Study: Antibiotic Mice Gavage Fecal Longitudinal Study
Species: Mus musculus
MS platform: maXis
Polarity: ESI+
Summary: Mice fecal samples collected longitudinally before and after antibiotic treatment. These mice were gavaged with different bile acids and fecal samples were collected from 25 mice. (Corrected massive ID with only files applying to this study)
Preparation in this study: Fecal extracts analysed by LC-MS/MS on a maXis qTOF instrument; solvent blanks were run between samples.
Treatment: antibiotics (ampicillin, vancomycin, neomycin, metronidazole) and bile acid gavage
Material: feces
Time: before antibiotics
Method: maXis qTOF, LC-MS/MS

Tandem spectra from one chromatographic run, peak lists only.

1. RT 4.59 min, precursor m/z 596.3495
m/z,Relative intensity
343.164,41
344.171,100
345.175,43
346.178,7
468.247,18
469.253,20
470.262,21
471.266,5
593.331,23
594.334,19
596.348,4

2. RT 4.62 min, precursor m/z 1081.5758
m/z,Relative intensity
263.142,2
293.136,2
307.184,2
343.157,3
489.182,2
590.338,3
591.316,88
592.252,4
592.319,45
593.334,100
594.335,37
595.342,14
596.341,2

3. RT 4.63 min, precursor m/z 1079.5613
m/z,Relative intensity
591.317,100
592.321,35
593.333,51
594.335,18
595.353,7

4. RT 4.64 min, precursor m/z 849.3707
m/z,Relative intensity
147.043,28
177.054,100
178.062,8
180.102,6
193.048,7
218.118,7
248.130,7
263.142,7
265.153,10
323.090,29
341.111,7
345.226,8
371.258,6
389.265,7
411.192,17
411.268,7
412.191,6
413.272,7
439.187,73
440.189,18
442.213,6
558.240,7
585.230,31
586.228,10
587.234,15
615.233,26
616.232,13
831.374,6

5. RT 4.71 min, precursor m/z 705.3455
m/z,Relative intensity
120.079,10
126.020,17
135.083,7
162.052,29
180.101,28
181.100,7
190.051,42
208.060,100
209.062,19
213.120,7
215.140,9
225.158,9
249.075,7
263.131,9
267.150,8
272.149,8
287.101,15
317.180,8
337.260,9
355.259,15
356.271,8
373.284,9
374.279,9
410.173,8
462.218,8
462.270,8
480.282,14
687.303,8

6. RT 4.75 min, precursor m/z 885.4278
m/z,Relative intensity
137.058,6
247.174,6
248.096,3
249.157,7
250.141,11
251.147,5
259.197,4
261.171,4
267.128,5
267.168,100
268.178,12
293.151,6
303.170,4
311.216,6
325.082,4
353.103,20
354.099,7
355.262,7
373.276,8
374.284,5
399.190,4
413.278,4
601.258,5
619.267,65
620.263,18
621.277,5
691.384,3
885.430,28

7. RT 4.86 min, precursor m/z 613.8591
m/z,Relative intensity
137.059,9
145.024,7
177.054,96
178.055,9
180.100,100
217.082,16
229.154,9
232.138,10
244.147,6
245.077,42
246.087,8
303.171,8
305.186,11
306.187,8
316.114,54
345.230,7
353.230,6
359.202,15
387.193,26
388.155,7
388.201,8
401.200,6
422.170,7
429.197,19
439.188,40
440.188,11
458.309,7
500.277,14

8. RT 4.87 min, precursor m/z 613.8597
m/z,Relative intensity
147.041,8
167.070,9
177.054,63
178.059,6
180.102,100
181.106,18
185.127,10
217.083,9
229.155,6
232.145,6
245.077,31
246.111,13
263.145,6
281.137,6
305.184,17
316.114,56
320.171,9
345.226,6
359.195,25
360.199,10
387.197,23
401.198,7
429.203,17
439.184,26
440.175,6
458.308,6
500.276,13
611.285,10

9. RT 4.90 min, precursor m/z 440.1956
m/z,Relative intensity
84.082,4
130.085,5
135.079,4
137.058,13
137.093,5
145.030,21
146.032,5
147.119,5
149.096,10
151.076,5
175.145,7
177.054,100
178.056,14
189.127,5
213.125,5
229.155,5
247.138,5
325.107,5
351.085,17
352.092,7
353.251,10
371.262,7
379.207,4
387.259,4
389.264,9
407.281,5
409.313,4
422.165,5

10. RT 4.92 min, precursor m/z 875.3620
m/z,Relative intensity
137.061,11
177.053,100
178.056,11
181.053,6
229.096,5
229.154,8
263.142,6
265.157,22
291.133,62
292.137,10
324.224,6
325.106,12
342.206,7
351.080,10
409.128,6
411.330,6
413.213,7
417.149,17
429.154,7
435.272,6
439.185,30
565.198,7
589.253,13
593.202,23
595.194,6
681.310,7
703.352,7
857.363,13

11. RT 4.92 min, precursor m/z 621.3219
m/z,Relative intensity
121.087,5
124.039,46
125.043,5
126.021,12
177.054,14
180.102,6
247.934,5
287.945,5
289.939,8
329.952,6
351.954,10
353.956,11
371.970,6
393.970,38
395.959,5
413.982,17
415.971,16
416.967,5
455.983,12
475.996,18
477.988,45
478.989,6
496.304,8
540.009,100
541.004,20
558.022,25
559.019,6
621.321,7

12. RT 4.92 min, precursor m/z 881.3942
m/z,Relative intensity
150.063,9
177.054,100
178.059,17
209.090,10
248.127,12
265.153,76
279.229,11
291.133,96
293.151,20
325.106,37
326.110,14
351.083,53
352.103,11
357.280,9
393.284,11
439.191,38
440.192,16
453.235,11
527.280,9
549.334,9
589.271,14
590.248,13
615.242,15
616.238,16
703.332,27
704.327,11
879.370,29
881.384,10

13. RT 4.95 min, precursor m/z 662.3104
m/z,Relative intensity
86.099,12
101.073,13
116.068,9
177.053,29
180.101,12
211.148,10
241.144,11
250.119,12
250.145,21
253.142,10
257.155,13
263.137,96
264.139,12
267.170,100
268.174,11
277.217,12
285.147,15
293.150,15
326.207,16
354.209,20
355.274,11
356.264,11
370.233,69
371.234,35
398.225,83
399.235,19
404.222,16
545.290,35

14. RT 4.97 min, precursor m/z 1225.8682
m/z,Relative intensity
355.261,37
356.265,9
373.271,100
374.275,25
375.279,4
391.282,46
392.286,11
409.292,15
410.297,3
817.580,22
818.581,12
819.586,3

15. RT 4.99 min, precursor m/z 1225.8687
m/z,Relative intensity
355.262,7
373.273,22
374.277,6
391.284,20
392.287,5
409.295,11
410.297,3
817.583,100
818.586,52
819.588,14
820.592,3

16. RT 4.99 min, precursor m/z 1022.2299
m/z,Relative intensity
355.262,36
356.266,9
373.273,100
374.276,27
375.279,5
391.284,63
392.287,15
393.289,2
409.294,24
410.298,5
817.583,65
818.585,35
819.590,10

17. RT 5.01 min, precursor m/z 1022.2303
m/z,Relative intensity
355.262,31
356.266,8
373.273,100
374.276,28
375.279,3
391.283,50
392.286,14
393.286,3
409.295,20
410.299,5
817.581,55
818.587,28
819.586,7

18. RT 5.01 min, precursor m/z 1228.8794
m/z,Relative intensity
355.263,35
356.265,10
373.273,100
374.276,28
375.279,5
391.283,41
392.287,13
393.290,2
409.294,13
410.297,4
799.569,2
817.582,34
818.585,21
819.588,7

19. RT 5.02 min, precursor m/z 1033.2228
m/z,Relative intensity
187.146,6
192.144,6
355.266,36
356.267,26
373.227,9
373.274,100
374.277,49
375.275,13
391.283,74
392.282,9
393.285,8
409.293,31
410.296,7
426.312,14
431.278,59
432.279,32
433.284,6
506.337,7
524.349,7
623.298,6
625.339,8
799.581,8
817.572,41
818.585,34
819.597,15
839.557,47
840.585,14
841.563,11

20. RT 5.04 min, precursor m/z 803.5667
m/z,Relative intensity
279.230,2
305.223,3
323.234,7
324.239,2
337.249,3
341.248,100
342.251,23
343.248,3
355.264,20
356.269,8
357.271,3
359.258,52
360.261,13
361.265,3
373.271,13
374.274,4
377.269,5

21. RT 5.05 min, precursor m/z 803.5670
m/z,Relative intensity
159.114,5
173.132,2
177.055,2
213.159,2
231.139,3
233.150,2
279.228,3
293.135,2
323.235,9
324.242,5
341.247,100
342.250,25
343.250,3
355.262,23
356.265,8
359.257,45
360.259,13
361.259,3
373.273,20
374.274,4
375.263,2
377.274,5
391.286,3
395.283,4

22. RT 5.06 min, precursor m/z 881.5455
m/z,Relative intensity
116.068,6
134.018,3
178.056,3
189.124,3
211.141,3
247.170,5
331.188,4
337.252,11
355.263,61
356.267,19
357.280,18
358.288,8
373.273,100
374.274,13
375.227,3
375.283,5
391.284,17
392.287,3
439.190,8
440.191,3
455.249,4
455.281,3
469.328,5
472.149,3
473.241,4
473.335,4
477.270,6
878.472,4

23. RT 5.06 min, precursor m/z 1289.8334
m/z,Relative intensity
195.145,2
215.178,3
337.242,3
355.263,15
356.272,5
357.229,3
357.276,5
373.272,100
374.215,2
374.275,20
375.293,5
389.293,2
391.287,24
392.288,12
397.307,2
417.154,3
432.315,3
455.259,4
457.251,2
469.343,3
477.326,3
784.558,2
801.572,7
802.594,2
817.572,9
818.592,3
881.554,2
882.548,2

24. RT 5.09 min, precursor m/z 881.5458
m/z,Relative intensity
177.053,13
213.162,5
215.137,4
235.168,5
237.157,5
239.143,8
241.148,5
263.135,16
327.105,4
337.249,10
351.085,5
355.264,100
356.265,17
357.275,22
358.275,7
373.272,93
374.277,30
375.295,7
384.220,6
391.279,12
392.283,10
417.284,4
439.189,5
453.233,5
458.247,5
473.242,4
473.320,4
477.276,5

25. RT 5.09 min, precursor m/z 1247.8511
m/z,Relative intensity
191.070,5
315.780,3
355.256,5
373.239,4
373.273,14
391.284,7
426.306,4
427.321,4
429.238,7
431.180,5
431.278,100
432.219,3
432.275,28
433.285,4
622.023,3
671.338,3
703.974,3
733.343,3
758.328,4
818.590,6
838.448,3
838.571,4
839.562,11
840.505,4
840.568,12
841.593,4
1096.753,4
1115.182,4

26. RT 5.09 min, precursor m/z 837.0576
m/z,Relative intensity
283.129,7
337.258,3
353.245,5
355.262,13
356.281,3
369.166,3
371.260,5
373.273,29
374.274,8
389.203,4
389.268,33
390.274,9
391.252,3
391.286,15
392.279,5
407.284,6
413.221,3
425.293,8
426.322,13
427.291,4
427.321,6
429.265,13
431.171,3
431.278,100
432.220,5
432.276,29
433.286,3
449.290,3

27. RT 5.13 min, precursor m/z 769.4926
m/z,Relative intensity
95.086,5
109.102,6
121.099,3
123.116,6
135.118,3
137.133,9
159.115,4
177.057,4
177.126,4
181.125,3
191.144,4
193.120,3
195.137,8
209.153,10
223.169,4
243.207,5
261.222,10
279.230,100
280.235,18
281.238,3
319.244,4
337.251,10
354.259,3
355.263,56
356.265,13
373.273,31
374.280,9
391.280,5

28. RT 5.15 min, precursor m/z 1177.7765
m/z,Relative intensity
279.231,100
280.235,16
281.238,2
355.263,3
373.272,16
374.274,3
391.281,16
392.288,5

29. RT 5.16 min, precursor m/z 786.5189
m/z,Relative intensity
121.102,6
137.130,8
151.067,5
169.126,6
171.082,6
179.144,8
181.128,5
191.112,5
277.218,7
279.227,100
280.236,10
281.232,6
355.265,14
356.267,8
357.277,7
361.212,5
362.264,5
373.274,21
374.275,7
375.287,5
377.182,5
377.215,8
379.169,8
379.297,41
381.220,8
395.292,13
396.285,7
638.341,7

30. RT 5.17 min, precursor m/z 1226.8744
m/z,Relative intensity
355.261,3
373.272,14
374.276,4
391.283,30
392.286,8
817.582,100
818.585,55
819.587,16
820.593,3
